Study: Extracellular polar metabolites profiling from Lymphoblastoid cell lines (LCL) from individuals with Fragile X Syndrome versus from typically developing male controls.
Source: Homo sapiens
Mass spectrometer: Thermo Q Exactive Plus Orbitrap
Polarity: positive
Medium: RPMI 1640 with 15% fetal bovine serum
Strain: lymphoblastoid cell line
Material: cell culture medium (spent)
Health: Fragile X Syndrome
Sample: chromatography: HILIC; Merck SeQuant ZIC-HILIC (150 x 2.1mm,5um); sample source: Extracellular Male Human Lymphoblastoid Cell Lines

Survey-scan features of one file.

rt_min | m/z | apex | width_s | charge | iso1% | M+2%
6.48 | 157.994 | 7.0e4 | 49 | - | - | -
6.48 | 129.055 | 5.7e4 | 42 | - | - | -
6.48 | 181.108 | 5.2e4 | 33 | - | - | -
6.48 | 617.178 | 4.7e4 | 12 | - | - | -
6.48 | 191.093 | 4.2e4 | 29 | - | - | -
6.48 | 240.142 | 3.5e4 | 13 | - | - | -
6.48 | 113.060 | 3.4e4 | 20 | - | - | -
6.51 | 257.074 | 4.1e5 | 12 | - | - | -
6.51 | 118.083 | 1.7e5 | 6 | - | - | -
6.51 | 198.124 | 1.1e5 | 14 | - | - | -
6.51 | 405.189 | 8.3e4 | 14 | - | - | -
6.51 | 221.074 | 6.4e4 | 17 | - | - | -
6.51 | 186.087 | 5.7e4 | 23 | - | - | -
6.51 | 216.098 | 5.2e4 | 14 | - | - | -
6.51 | 88.095 | 4.7e4 | 39 | - | - | -
6.51 | 200.128 | 4.5e4 | 19 | - | - | -
6.51 | 236.149 | 4.4e4 | 12 | - | - | -
6.51 | 170.129 | 4.2e4 | 26 | - | - | -
6.51 | 170.154 | 4.0e4 | 14 | - | - | -
6.51 | 198.112 | 3.8e4 | 30 | - | - | -
6.53 | 112.100 | 9.6e4 | 14 | - | - | -
6.53 | 216.084 | 9.0e4 | 14 | - | - | -
6.53 | 217.154 | 6.2e4 | 12 | - | - | -
6.53 | 120.102 | 6.0e4 | 33 | - | - | -
6.53 | 452.127 | 5.4e4 | 9 | - | - | -
6.53 | 184.206 | 5.2e4 | 36 | - | - | -
6.53 | 133.133 | 4.6e4 | 26 | - | - | -
6.53 | 118.092 | 4.4e4 | 13 | - | - | -
6.55 | 313.066 | 1.8e5 | 10 | - | - | -
6.55 | 97.084 | 1.7e5 | 234 | - | - | -
6.55 | 291.084 | 1.4e5 | 10 | - | - | -
6.55 | 124.112 | 1.3e5 | 50 | - | - | -
6.55 | 616.175 | 8.7e4 | 26 | - | - | -
6.55 | 231.076 | 7.9e4 | 14 | - | - | -
6.55 | 160.108 | 7.0e4 | 12 | - | - | -
6.55 | 74.099 | 6.9e4 | 29 | - | - | -
6.55 | 293.080 | 5.7e4 | 12 | - | - | -
6.55 | 155.093 | 5.3e4 | 33 | - | - | -
6.55 | 150.112 | 4.8e4 | 20 | - | - | -
6.55 | 150.066 | 4.7e4 | 12 | - | - | -
6.55 | 198.087 | 4.4e4 | 9 | - | - | -
6.55 | 285.200 | 3.8e4 | 25 | - | - | -
6.55 | 112.039 | 3.7e4 | 10 | - | - | -
6.58 | 162.050 | 3.1e5 | 14 | - | - | -
6.58 | 256.059 | 2.2e5 | 13 | - | - | -
6.58 | 89.108 | 1.0e5 | 52 | - | - | -
6.58 | 202.042 | 8.8e4 | 13 | - | - | -
6.58 | 125.038 | 7.9e4 | 42 | - | - | -
6.58 | 180.087 | 5.9e4 | 13 | - | - | -
6.58 | 315.062 | 5.4e4 | 9 | - | - | -
6.58 | 73.078 | 5.0e4 | 14 | - | - | -
6.58 | 222.109 | 5.0e4 | 7 | - | - | -
6.58 | 140.037 | 4.0e4 | 19 | - | - | -
6.58 | 147.076 | 3.5e4 | 6 | - | - | -
6.58 | 166.134 | 2.9e4 | 10 | - | - | -
6.60 | 138.055 | 1.2e5 | 13 | - | - | -
6.60 | 255.024 | 5.9e4 | 17 | - | - | -
6.60 | 180.102 | 5.9e4 | 42 | - | - | -
6.60 | 133.079 | 5.1e4 | 14 | - | - | -
6.60 | 310.176 | 4.9e4 | 16 | - | - | -
6.60 | 257.056 | 4.4e4 | 12 | - | - | -
6.60 | 142.134 | 4.3e4 | 38 | - | - | -
6.60 | 174.149 | 4.1e4 | 16 | - | - | -
6.63 | 154.134 | 8.9e4 | 43 | - | - | -
6.63 | 187.108 | 6.2e4 | 32 | - | - | -
6.63 | 260.052 | 6.0e4 | 20 | - | - | -
6.63 | 146.092 | 5.7e4 | 35 | - | - | -
6.63 | 134.081 | 5.3e4 | 7 | - | - | -
6.63 | 131.082 | 3.6e4 | 14 | - | - | -
6.65 | 136.112 | 4.9e4 | 42 | - | - | -
6.65 | 121.076 | 4.2e4 | 10 | - | - | -
6.68 | 157.133 | 3.2e5 | 246 | - | - | -
6.68 | 155.081 | 1.4e5 | 16 | - | - | -
6.68 | 100.040 | 8.0e4 | 7 | - | - | -
6.68 | 306.080 | 7.2e4 | 7 | - | - | -
6.68 | 102.066 | 4.9e4 | 42 | - | - | -
6.70 | 141.983 | 1.3e5 | 53 | - | - | -
6.70 | 403.425 | 1.2e5 | 56 | - | - | -
6.70 | 99.100 | 7.0e4 | 49 | - | - | -
6.70 | 183.149 | 6.8e4 | 9 | - | - | -
6.70 | 223.048 | 6.6e4 | 10 | - | - | -
6.70 | 75.094 | 5.7e4 | 16 | - | - | -
6.70 | 304.299 | 4.7e4 | 12 | - | - | -
6.72 | 575.128 | 1.9e5 | 13 | - | - | -
6.72 | 154.026 | 1.0e5 | 7 | - | - | -
6.72 | 365.104 | 8.7e4 | 7 | - | - | -
6.75 | 145.133 | 8.6e4 | 52 | - | - | -
6.75 | 197.128 | 7.5e4 | 10 | - | - | -
6.75 | 89.060 | 7.4e4 | 10 | - | - | -
6.77 | 309.035 | 3.0e5 | 16 | - | - | -
6.77 | 169.017 | 1.9e5 | 20 | - | - | -
6.77 | 297.079 | 1.4e5 | 17 | - | - | -
6.77 | 166.097 | 1.1e5 | 88 | - | - | -
6.77 | 390.148 | 1.1e5 | 10 | - | - | -
6.77 | 363.056 | 7.8e4 | 10 | - | - | -
6.79 | 194.084 | 3.9e5 | 94 | - | - | -
6.79 | 337.178 | 3.4e5 | 19 | - | - | -
6.79 | 368.166 | 3.1e5 | 10 | - | - | -
6.79 | 98.060 | 2.9e5 | 13 | - | - | -
6.79 | 79.042 | 2.7e5 | 19 | - | - | -
